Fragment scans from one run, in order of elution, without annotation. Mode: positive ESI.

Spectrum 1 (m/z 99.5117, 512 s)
98.006 [0.595]; 97.009 [1.000]; 93.052 [0.144]; 93.004 [0.255]; 89.000 [0.141]; 88.934 [0.082]; 88.003 [0.346]; 83.996 [0.109]; 78.998 [0.226]

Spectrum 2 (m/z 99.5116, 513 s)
98.006 [0.161]; 97.009 [1.000]; 89.002 [0.080]; 88.003 [0.324]; 82.080 [0.052]; 78.998 [0.244]

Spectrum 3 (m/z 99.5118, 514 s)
98.005 [0.482]; 97.009 [1.000]; 92.946 [0.084]; 89.001 [0.268]; 88.001 [0.311]; 86.942 [0.074]; 78.998 [0.145]; 77.931 [0.068]

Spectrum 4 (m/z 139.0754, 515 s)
139.077 [1.000]; 128.960 [0.058]; 126.964 [0.111]; 121.096 [0.130]; 117.958 [0.100]; 116.969 [0.258]; 115.963 [0.115]; 96.913 [0.049]

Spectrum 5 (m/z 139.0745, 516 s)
139.075 [1.000]; 129.033 [0.082]; 126.970 [0.073]; 118.962 [0.082]; 116.971 [0.156]; 114.979 [0.056]; 112.072 [0.049]; 99.078 [0.062]; 95.085 [0.073]; 95.012 [0.076]

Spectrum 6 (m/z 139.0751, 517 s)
139.076 [1.000]; 127.012 [0.095]; 126.968 [0.118]; 125.959 [0.097]; 121.094 [0.050]; 121.059 [0.081]; 117.976 [0.070]; 116.972 [0.050]; 115.965 [0.163]; 110.992 [0.048]; 85.028 [0.116]

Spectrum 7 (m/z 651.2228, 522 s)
649.465 [0.088]; 648.443 [0.089]; 461.819 [0.066]; 338.111 [0.296]; 337.105 [1.000]; 306.163 [0.060]; 264.266 [0.080]; 262.259 [0.082]; 255.164 [0.061]; 247.248 [0.063]; 175.136 [0.066]; 151.076 [0.059]; 111.044 [0.066]; 87.054 [0.066]

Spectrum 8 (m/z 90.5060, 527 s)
88.004 [1.000]; 78.996 [0.390]

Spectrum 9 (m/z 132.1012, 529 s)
132.100 [0.328]; 121.926 [0.059]; 120.911 [0.076]; 117.959 [0.102]; 116.973 [0.047]; 115.961 [0.135]; 115.080 [0.064]; 114.090 [0.066]; 109.020 [0.069]; 106.015 [0.073]; 97.010 [0.168]; 88.003 [0.061]; 86.095 [1.000]; 78.998 [0.064]

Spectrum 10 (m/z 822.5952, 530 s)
765.184 [0.296]; 264.272 [0.213]; 233.174 [0.273]; 224.179 [0.256]; 175.131 [0.529]; 166.132 [0.354]; 157.123 [0.236]; 137.104 [0.313]; 117.090 [1.000]; 115.075 [0.305]; 108.086 [0.816]; 101.095 [0.256]; 99.079 [0.701]; 87.043 [0.267]

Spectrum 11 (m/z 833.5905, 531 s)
795.551 [0.384]; 737.509 [0.318]; 679.454 [0.314]; 621.423 [0.504]; 563.372 [0.409]; 505.332 [0.604]; 447.296 [0.574]; 389.247 [0.636]; 215.149 [0.542]; 186.122 [1.000]; 157.105 [0.380]; 117.091 [0.484]; 99.081 [0.349]; 81.030 [0.725]

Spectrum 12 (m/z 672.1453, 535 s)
447.292 [0.303]; 233.176 [0.507]; 224.170 [0.283]; 175.135 [0.355]; 166.125 [0.417]; 137.108 [0.234]; 118.096 [0.207]; 117.089 [0.721]; 115.075 [0.300]; 108.086 [1.000]; 88.049 [0.290]; 87.043 [0.697]; 81.067 [0.269]; 81.030 [0.331]

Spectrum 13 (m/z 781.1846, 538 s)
781.189 [1.000]; 693.988 [0.906]; 561.969 [0.191]; 446.115 [0.217]; 355.070 [0.196]; 287.008 [0.177]; 283.045 [0.266]; 226.045 [0.198]; 225.048 [0.355]; 223.061 [0.368]; 175.131 [0.569]; 159.135 [0.201]; 117.091 [0.541]; 108.083 [0.279]

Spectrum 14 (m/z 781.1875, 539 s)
781.189 [1.000]; 693.996 [0.569]; 615.532 [0.146]; 372.107 [0.143]; 371.098 [0.232]; 355.070 [0.179]; 283.040 [0.151]; 225.043 [0.302]; 175.134 [0.391]; 157.120 [0.141]; 117.090 [0.554]; 115.076 [0.176]; 99.079 [0.199]; 87.043 [0.244]

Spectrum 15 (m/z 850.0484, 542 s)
850.048 [0.074]; 808.996 [0.093]; 808.005 [1.000]; 675.986 [0.184]; 655.968 [0.082]; 359.949 [0.096]; 357.954 [0.086]; 246.920 [0.096]; 233.176 [0.125]; 175.132 [0.121]; 117.090 [0.137]; 115.073 [0.115]; 108.085 [0.088]; 101.091 [0.072]

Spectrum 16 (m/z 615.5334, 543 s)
615.537 [1.000]; 555.367 [0.099]; 495.460 [0.083]; 365.204 [0.080]; 365.143 [0.083]; 287.950 [0.133]; 269.931 [0.075]; 251.127 [0.087]; 197.076 [0.135]; 177.129 [0.085]; 158.108 [0.075]; 145.986 [0.092]; 139.064 [0.081]; 138.105 [0.090]

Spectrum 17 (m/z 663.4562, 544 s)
663.458 [0.706]; 608.397 [0.459]; 607.393 [1.000]; 552.330 [0.112]; 551.334 [0.434]; 496.272 [0.269]; 495.266 [0.746]; 440.201 [0.178]; 439.205 [0.773]; 384.143 [0.137]; 383.140 [0.489]; 327.076 [0.528]; 264.274 [0.106]; 251.044 [0.146]

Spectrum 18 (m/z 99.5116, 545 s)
98.004 [0.215]; 97.953 [0.047]; 97.009 [1.000]; 88.997 [0.084]; 88.004 [0.288]; 82.076 [0.089]; 78.999 [0.120]

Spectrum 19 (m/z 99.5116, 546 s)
98.007 [0.111]; 97.009 [1.000]; 89.001 [0.186]; 88.004 [0.768]; 84.945 [0.116]; 83.996 [0.108]; 83.049 [0.082]; 78.997 [0.098]

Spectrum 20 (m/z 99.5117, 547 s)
98.006 [0.433]; 97.010 [1.000]; 92.947 [0.065]; 89.002 [0.154]; 88.003 [0.762]; 82.065 [0.051]; 78.998 [0.171]

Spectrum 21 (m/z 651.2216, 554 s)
648.422 [0.069]; 636.606 [0.072]; 632.629 [0.210]; 338.109 [0.132]; 337.106 [1.000]; 337.063 [0.057]; 312.301 [0.066]; 308.254 [0.131]; 284.293 [0.076]; 264.270 [0.085]; 145.061 [0.068]; 95.084 [0.116]; 83.083 [0.052]; 81.070 [0.052]

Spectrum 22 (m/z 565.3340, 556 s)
565.339 [1.000]; 563.427 [0.067]; 520.442 [0.063]; 311.329 [0.102]; 310.312 [0.226]; 299.306 [0.078]; 282.284 [0.278]; 267.154 [0.064]; 244.092 [0.064]; 185.074 [0.059]; 175.133 [0.058]; 121.105 [0.071]; 97.100 [0.057]; 97.066 [0.058]

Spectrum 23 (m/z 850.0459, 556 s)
850.036 [0.066]; 847.671 [0.056]; 809.003 [0.169]; 808.001 [1.000]; 675.986 [0.133]; 543.968 [0.062]; 523.949 [0.053]; 299.062 [0.049]; 247.926 [0.056]; 246.923 [0.050]; 245.935 [0.159]; 228.911 [0.062]; 227.924 [0.098]; 225.930 [0.097]

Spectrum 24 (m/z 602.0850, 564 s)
467.807 [0.569]; 447.294 [0.366]; 409.766 [0.777]; 409.268 [0.460]; 400.256 [0.381]; 389.250 [0.693]; 266.283 [0.748]; 233.174 [0.431]; 215.146 [1.000]; 186.125 [0.911]; 157.101 [0.564]; 123.118 [0.505]; 117.090 [0.743]; 81.030 [0.762]

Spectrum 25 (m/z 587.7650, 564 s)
367.266 [0.157]; 292.205 [0.141]; 265.262 [0.143]; 233.175 [0.522]; 175.130 [0.143]; 137.105 [0.354]; 121.100 [0.177]; 117.089 [0.913]; 115.074 [0.388]; 108.086 [1.000]; 101.094 [0.171]; 99.081 [0.183]; 87.043 [0.295]; 79.064 [0.312]

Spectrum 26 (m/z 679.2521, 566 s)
676.471 [0.070]; 366.146 [0.234]; 365.137 [1.000]; 338.105 [0.070]; 337.102 [0.627]; 337.043 [0.068]; 283.263 [0.102]; 233.186 [0.080]; 125.095 [0.064]; 117.091 [0.191]; 115.072 [0.084]; 108.086 [0.238]; 99.080 [0.067]; 95.087 [0.067]

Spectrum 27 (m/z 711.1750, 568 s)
621.420 [0.176]; 233.175 [0.299]; 224.164 [0.248]; 195.148 [0.464]; 175.135 [0.414]; 166.128 [0.424]; 157.123 [0.292]; 137.106 [0.459]; 117.091 [1.000]; 115.077 [0.205]; 108.085 [0.514]; 99.080 [0.731]; 87.044 [0.377]; 81.030 [0.394]

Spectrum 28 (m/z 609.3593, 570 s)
609.363 [1.000]; 607.624 [0.131]; 606.610 [0.223]; 588.608 [0.259]; 340.357 [0.122]; 311.295 [0.116]; 267.285 [0.090]; 266.285 [0.459]; 175.133 [0.191]; 137.105 [0.080]; 117.089 [0.241]; 108.086 [0.160]; 99.080 [0.181]; 87.043 [0.121]

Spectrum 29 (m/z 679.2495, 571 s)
662.630 [0.068]; 366.140 [0.265]; 365.135 [1.000]; 365.069 [0.070]; 338.106 [0.180]; 337.107 [0.619]; 250.970 [0.070]; 223.056 [0.073]; 219.094 [0.081]; 147.119 [0.134]; 137.104 [0.080]; 123.041 [0.158]; 95.048 [0.060]; 87.043 [0.188]

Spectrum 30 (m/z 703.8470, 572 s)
365.136 [0.185]; 233.173 [0.264]; 176.139 [0.089]; 175.135 [0.829]; 166.127 [0.159]; 157.123 [0.185]; 137.105 [0.262]; 117.091 [1.000]; 115.075 [0.281]; 108.085 [0.475]; 101.097 [0.101]; 99.080 [0.276]; 87.043 [0.297]; 79.062 [0.094]

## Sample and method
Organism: Homo sapiens
MS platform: maXis
Treatment: antibiotic use within <1 month
Material: stool
Clinical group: vaginal birth
Extract: 90% EtOH
Study: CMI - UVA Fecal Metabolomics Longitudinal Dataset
